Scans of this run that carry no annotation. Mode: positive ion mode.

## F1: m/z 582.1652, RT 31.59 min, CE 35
m/z	relative abundance
353.021	100
249.050	61
388.928	52
230.976	47
207.092	42
189.080	19
407.206	18
442.036	15
335.094	15
406.403	15
371.031	10
323.154	9
419.100	8
273.078	7
424.871	7
317.010	7
165.073	5
302.968	5
261.050	5
203.084	4
341.091	4
365.182	4

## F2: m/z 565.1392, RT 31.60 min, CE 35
m/z	relative abundance
547.216	100
519.181	41
388.135	31
553.632	30
424.380	29
527.804	28
377.312	27
433.271	25
403.214	24
546.070	23
449.168	22
444.299	20
500.776	20
465.241	17
323.039	16
426.190	16
547.906	15
389.172	14
387.051	14
529.059	13
415.226	13
489.288	13

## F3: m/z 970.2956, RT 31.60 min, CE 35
m/z	relative abundance
808.190	100
466.214	99
484.227	42
841.324	40
337.174	33
646.043	31
952.400	23
628.257	17
679.170	17
790.204	15
391.199	12
710.044	4
823.374	4
371.878	4
291.263	4
517.203	3

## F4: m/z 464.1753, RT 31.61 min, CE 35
m/z	relative abundance
314.946	100
295.021	57
258.864	57
218.998	49
279.165	43
332.184	37
446.234	32
177.047	31
312.224	26
241.165	24
258.132	23
150.147	22
454.707	21
261.172	21
248.939	18
334.998	14
266.980	12
130.901	11
428.409	8
291.314	7
419.129	7
169.150	7

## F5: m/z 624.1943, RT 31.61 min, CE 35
m/z	relative abundance
462.176	100
300.091	92
211.072	10
606.155	8
605.162	3

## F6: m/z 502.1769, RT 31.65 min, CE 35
m/z	relative abundance
424.857	100
407.038	71
308.130	49
388.928	36
231.003	29
248.949	18
179.042	18
291.084	18
406.149	12
424.190	12
320.791	11
302.874	10
484.172	8
373.127	6
272.816	6
370.775	5
260.941	4
213.182	4

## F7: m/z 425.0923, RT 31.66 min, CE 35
m/z	relative abundance
407.247	100
389.192	61
302.999	40
216.947	25
416.266	25
248.885	18
415.468	18
371.169	17
379.225	15
308.082	13
408.259	12
382.964	11
180.957	11
410.216	10
402.194	10
249.935	10
263.099	10
364.105	10
235.133	10
198.860	10
155.137	9
321.231	9

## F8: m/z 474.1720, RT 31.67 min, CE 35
m/z	relative abundance
327.233	100
345.168	27
456.248	19

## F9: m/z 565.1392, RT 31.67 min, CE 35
m/z	relative abundance
389.198	100
547.184	93
434.153	72
361.214	58
432.436	51
466.378	50
402.483	45
534.095	42
484.845	40
229.057	33
528.356	31
491.830	30
555.482	30
408.142	28
518.335	26
519.279	25
501.252	25
320.721	25
502.460	22
532.224	22
530.826	21
403.365	21

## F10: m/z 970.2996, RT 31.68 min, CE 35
m/z	relative abundance
808.226	100
466.163	89
484.198	75
337.070	72
841.326	65
646.236	57
790.248	24
952.118	23
391.182	20
679.260	15
628.288	14
895.398	12
945.256	7
609.239	6
403.065	5
934.386	5
751.357	5
610.300	5
558.419	4
772.797	3
886.353	3
302.090	3

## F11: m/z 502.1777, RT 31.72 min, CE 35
m/z	relative abundance
308.125	100
424.817	94
407.137	43
230.966	29
388.990	28
179.054	28
249.114	14
290.861	11
373.151	9
484.258	9
302.891	7
493.027	7
161.965	6
321.003	6
233.112	5
273.049	5
260.953	5
339.186	4
370.695	4
194.975	4
448.913	4
483.322	4

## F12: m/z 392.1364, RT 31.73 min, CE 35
m/z	relative abundance
212.052	100
229.953	85
148.969	25
374.249	18
166.098	17
183.987	7
167.064	6
278.991	6
141.070	5
245.179	5
356.236	5
236.137	4
373.328	4
347.241	3

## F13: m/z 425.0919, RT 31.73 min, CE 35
m/z	relative abundance
407.041	100
389.017	58
217.032	55
198.991	38
181.123	27
406.191	22
387.901	21
276.976	20
239.301	18
231.129	18
415.331	18
262.774	17
408.435	16
278.180	15
361.028	14
301.212	13
405.308	12
285.243	12
324.216	11
303.169	11
378.389	10
390.432	10

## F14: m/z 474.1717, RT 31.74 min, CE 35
m/z	relative abundance
327.200	100
345.113	26
328.279	21
456.235	18
346.239	7
457.288	6

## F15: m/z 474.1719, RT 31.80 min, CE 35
m/z	relative abundance
327.151	100
345.199	29
456.185	19
429.297	5

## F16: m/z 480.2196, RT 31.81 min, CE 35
m/z	relative abundance
395.146	100
377.272	51
248.147	11
333.180	5

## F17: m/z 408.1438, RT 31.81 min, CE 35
m/z	relative abundance
279.065	100
262.082	10
176.021	7
261.036	6
234.109	4
390.253	4

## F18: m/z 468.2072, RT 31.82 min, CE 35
m/z	relative abundance
317.182	100
450.262	86
347.246	59
306.208	56
335.362	36
397.189	34
431.147	29
313.184	20
413.823	18
387.107	18
459.543	17
373.656	13
337.311	13
149.076	13
456.333	12
392.240	12
433.191	10
167.099	9
215.759	9
247.083	8
404.444	8
294.152	8

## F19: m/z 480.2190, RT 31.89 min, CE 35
m/z	relative abundance
395.161	100
377.340	55
248.238	10
333.204	5

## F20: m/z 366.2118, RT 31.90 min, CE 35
m/z	relative abundance
348.237	100
330.306	28
331.062	12
168.920	10
151.084	6
162.939	4
349.021	4
133.097	3

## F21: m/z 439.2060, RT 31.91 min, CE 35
m/z	relative abundance
249.130	100
250.109	9

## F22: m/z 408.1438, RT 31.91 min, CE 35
m/z	relative abundance
279.094	100
234.103	15
261.194	10
390.182	8
262.024	6
176.050	4

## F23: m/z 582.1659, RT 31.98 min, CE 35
m/z	relative abundance
353.071	100
249.070	95
388.975	57
207.119	56
231.076	54
189.097	23
335.068	20
442.121	20
407.060	16
406.356	16
317.037	13
371.107	12
563.413	9
261.069	9
165.025	8
405.435	8
304.892	8
564.305	8
322.895	8
424.500	7
347.033	7
273.012	6

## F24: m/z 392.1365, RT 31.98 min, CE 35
m/z	relative abundance
212.063	100
230.002	74
374.185	17
149.032	16
165.978	12
356.177	7
245.063	7
167.045	6
278.854	5
141.036	5
184.014	5
254.228	4
347.181	3
235.959	3

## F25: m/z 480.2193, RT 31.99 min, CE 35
m/z	relative abundance
395.167	100
377.312	55
248.223	11
333.233	5
462.346	3

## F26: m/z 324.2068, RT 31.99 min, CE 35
m/z	relative abundance
268.155	100
212.125	3

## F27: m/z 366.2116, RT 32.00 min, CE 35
m/z	relative abundance
348.410	100
330.303	49
331.051	37
347.739	26
151.103	22
313.020	15
163.016	14
168.903	12
133.077	10
190.936	9
356.898	8
144.886	5
311.995	5
284.903	4
185.996	3
198.196	3
187.021	3

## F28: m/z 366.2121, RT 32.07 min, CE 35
m/z	relative abundance
330.751	100
348.422	47
151.021	22
169.015	21
349.188	20
312.980	19
347.767	18
162.919	16
190.901	15
133.027	8
185.878	5
198.001	4
145.039	3

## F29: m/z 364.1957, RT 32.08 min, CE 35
m/z	relative abundance
167.077	100
184.954	69
347.103	22
139.089	21
121.152	16
346.170	14
329.234	6
311.253	5
202.018	5
115.943	4
172.895	4
180.027	4

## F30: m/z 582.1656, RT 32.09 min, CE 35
m/z	relative abundance
352.978	100
249.136	78
207.066	59
230.915	53
407.025	52
388.936	45
188.953	27
405.149	24
563.293	20
442.017	17
317.105	14
335.028	14
406.095	12
564.232	11
371.087	9
424.954	9
450.128	7
323.198	7
484.133	7
419.363	6
546.815	5
260.949	5

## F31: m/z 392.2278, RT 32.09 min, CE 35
m/z	relative abundance
212.012	100
229.997	87
374.208	17
149.058	15
165.995	14
234.181	11
167.072	8
141.040	7
184.080	6
254.182	5
236.163	5
356.184	5

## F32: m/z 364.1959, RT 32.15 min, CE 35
m/z	relative abundance
167.028	100
185.127	85
139.128	28
346.255	18
121.043	15
347.147	14
328.333	6
355.224	6
245.068	5
311.115	5
329.354	5
355.856	4
287.230	4
201.958	3
274.279	3
243.145	3
318.079	3
342.126	3

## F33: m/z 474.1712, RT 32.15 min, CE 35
m/z	relative abundance
327.192	100
345.137	26
456.185	19

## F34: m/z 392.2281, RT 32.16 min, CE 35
m/z	relative abundance
212.021	100
230.121	82
234.176	30
148.943	26
167.040	20
374.213	17
166.018	13
278.968	6
141.043	6
254.193	5
183.969	5
120.998	5
356.249	5
139.109	5
348.275	5
326.218	4
303.141	4
216.154	3
150.002	3

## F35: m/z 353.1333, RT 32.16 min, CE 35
m/z	relative abundance
335.122	100
336.213	15

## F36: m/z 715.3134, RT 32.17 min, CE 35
m/z	relative abundance
369.257	100
697.534	80
626.565	39
567.959	30
358.407	24
650.238	20
623.285	20
669.275	17
678.514	17
415.922	15
551.270	14
671.402	14
514.001	14
384.295	14
507.481	12
464.883	12
519.367	9
653.452	8
414.471	8
432.258	7
683.521	7
275.059	7

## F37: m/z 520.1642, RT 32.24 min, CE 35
m/z	relative abundance
320.937	100
338.853	89
309.077	73
502.782	47
323.100	43
484.918	42
146.970	23
326.839	20
320.208	19
165.037	19
356.304	18
162.988	15
502.151	12
344.168	10
391.147	9
302.981	9
501.424	7
389.125	7
484.204	5
350.913	5
511.405	4

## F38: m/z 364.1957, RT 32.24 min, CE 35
m/z	relative abundance
167.076	100
185.087	90
347.151	33
138.977	31
345.993	29
120.912	16
311.047	11
244.936	11
202.062	6
149.146	6
131.059	6
184.013	4
173.019	4
260.201	4
329.231	4
354.413	4
179.830	4
328.055	4
336.149	4
332.279	4
287.093	4
293.136	3

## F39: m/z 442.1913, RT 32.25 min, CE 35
m/z	relative abundance
339.031	100
320.993	81
338.360	24
320.054	13
163.005	12
424.434	10
249.112	9
251.206	9
303.082	7
250.128	5
423.379	5
213.109	4
195.183	3

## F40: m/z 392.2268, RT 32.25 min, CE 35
m/z	relative abundance
212.151	100
234.101	81
229.947	76
149.009	58
167.003	40
374.324	29
149.938	18
139.015	15
278.922	13
166.118	12
364.168	10
373.656	10
383.052	9
356.147	9
326.274	9
348.240	8
280.036	7
259.090	7
150.921	7
184.097	6
327.101	6
329.142	5

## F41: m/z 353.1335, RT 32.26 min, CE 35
m/z	relative abundance
335.118	100
336.219	16

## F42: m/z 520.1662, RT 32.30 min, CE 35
m/z	relative abundance
321.013	100
339.052	88
308.916	69
323.146	36
485.087	29
147.009	28
162.893	27
484.317	20
165.096	18
320.272	17
356.193	13
326.811	8
302.898	7
159.018	6
501.394	5
344.189	5
333.167	3
457.547	3

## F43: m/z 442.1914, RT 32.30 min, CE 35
m/z	relative abundance
338.976	100
320.887	84
338.334	21
249.058	10
162.868	9
250.251	5
302.939	5
251.197	5
144.949	3
424.472	3
407.244	3

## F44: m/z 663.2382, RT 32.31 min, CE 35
m/z	relative abundance
525.328	100
526.350	7
249.190	7
305.182	4

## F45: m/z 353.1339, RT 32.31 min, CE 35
m/z	relative abundance
335.148	100
336.220	17

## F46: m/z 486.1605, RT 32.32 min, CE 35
m/z	relative abundance
354.168	100

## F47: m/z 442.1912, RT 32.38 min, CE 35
m/z	relative abundance
338.843	100
320.977	42
320.307	10
162.931	5
374.126	4
302.979	3

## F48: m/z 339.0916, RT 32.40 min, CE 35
m/z	relative abundance
320.995	100
177.027	24
320.083	12
303.104	10
322.257	9
162.843	8
284.911	6
159.023	6
253.187	6
136.099	5
208.056	4
267.132	4
294.980	3
297.930	3

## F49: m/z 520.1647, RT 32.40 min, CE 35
m/z	relative abundance
320.858	100
338.816	76
308.990	64
484.903	38
323.163	28
502.198	28
502.890	21
162.893	19
165.129	12
501.374	11
356.142	8
344.182	8
326.957	7
484.105	7
302.840	7
147.088	6
391.034	6
457.455	6
159.028	6
251.094	5
481.013	4
476.297	4

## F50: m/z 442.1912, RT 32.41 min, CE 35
m/z	relative abundance
338.945	100
339.892	43
320.984	39
338.257	20
321.986	16
320.148	7
425.083	6
374.244	4
424.136	3

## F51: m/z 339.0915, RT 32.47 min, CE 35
m/z	relative abundance
321.065	100
320.145	19
303.049	18
162.909	16
176.870	16
322.188	8
253.218	8
324.760	7
254.152	6
136.067	6
252.259	6
329.876	6
159.102	5
144.854	5
264.212	4
250.166	4
278.891	4
293.337	3

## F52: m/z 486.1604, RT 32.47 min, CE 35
m/z	relative abundance
354.189	100

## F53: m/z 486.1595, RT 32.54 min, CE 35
m/z	relative abundance
354.187	100

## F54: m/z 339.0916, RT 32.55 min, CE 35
m/z	relative abundance
321.101	100
253.143	16
163.034	13
177.067	13
322.245	13
324.723	8
159.041	7
298.104	6
293.258	6
254.192	5
247.981	4
279.265	4
295.082	4
235.978	4
316.058	4
311.091	4
136.124	3
281.077	3
145.125	3
170.206	3
276.779	3
307.150	3

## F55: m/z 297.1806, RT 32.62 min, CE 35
m/z	relative abundance
239.193	100
168.162	37
280.128	6
279.261	5
110.053	5
222.081	4

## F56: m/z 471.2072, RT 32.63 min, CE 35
m/z	relative abundance
339.248	100
320.979	93
245.182	47
453.696	45
452.983	43
291.009	30
320.355	29
159.086	22
294.303	22
439.279	20
294.990	18
365.929	18
308.297	17
259.133	16
436.454	16
177.218	14
427.380	14
389.709	14
430.186	13
309.008	13
449.226	12
272.977	12

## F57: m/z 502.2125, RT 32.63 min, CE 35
m/z	relative abundance
322.903	100
269.051	99
484.184	57
466.825	32
372.984	26
207.008	22
485.104	19
305.036	16
286.773	16
340.134	15
369.157	15
339.074	14
430.862	13
357.246	13
492.842	10
355.275	10
371.239	9
397.216	8
285.929	7
469.576	7
374.844	6
381.166	6

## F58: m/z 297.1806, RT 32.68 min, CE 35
m/z	relative abundance
239.110	100
168.091	34
280.189	6
110.064	5
222.154	4

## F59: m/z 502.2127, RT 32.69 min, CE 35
m/z	relative abundance
269.080	100
322.745	79
207.165	42
484.358	38
485.196	23
287.007	23
340.103	20
355.100	14
372.691	14
337.349	13
483.470	12
467.194	11
458.232	11
289.704	10
373.329	10
305.345	8
308.069	7
142.888	6
420.835	6
361.129	6
339.282	6
492.925	6

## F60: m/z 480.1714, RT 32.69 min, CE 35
m/z	relative abundance
462.268	100
350.269	18
377.272	17
395.346	16
169.086	15
331.042	13
300.761	9
351.319	9
426.061	6
463.126	6
203.169	6
258.753	6
470.567	6
435.022	5
303.236	5
436.288	5
205.127	5
388.027	5
312.114	4
444.413	4
390.355	4
219.277	4

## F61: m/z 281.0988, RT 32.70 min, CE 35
m/z	relative abundance
161.961	100
135.993	27
120.033	20

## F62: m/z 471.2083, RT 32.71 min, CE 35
m/z	relative abundance
339.068	100
320.934	51
453.358	44
452.484	39
309.244	26
177.162	17
291.180	14
245.059	13
463.211	13
295.064	12
404.771	11
427.339	10
368.379	10
461.998	9
436.386	9
162.858	8
320.256	8
438.876	8
435.520	7
285.216	7
381.182	7
425.166	7

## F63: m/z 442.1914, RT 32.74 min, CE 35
m/z	relative abundance
338.837	100
320.951	40
320.049	5
163.003	3
374.146	3

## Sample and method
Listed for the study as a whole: Petroselinum crispum, blank sample
Instrument: LTQ-FT (Thermo Fisher Scientific)
Run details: cultivar: Paramount; treatment: cultivation shelf grown; tissue: root; organism: Petroselinum crispum
Study: LC-MS analysis of parsley
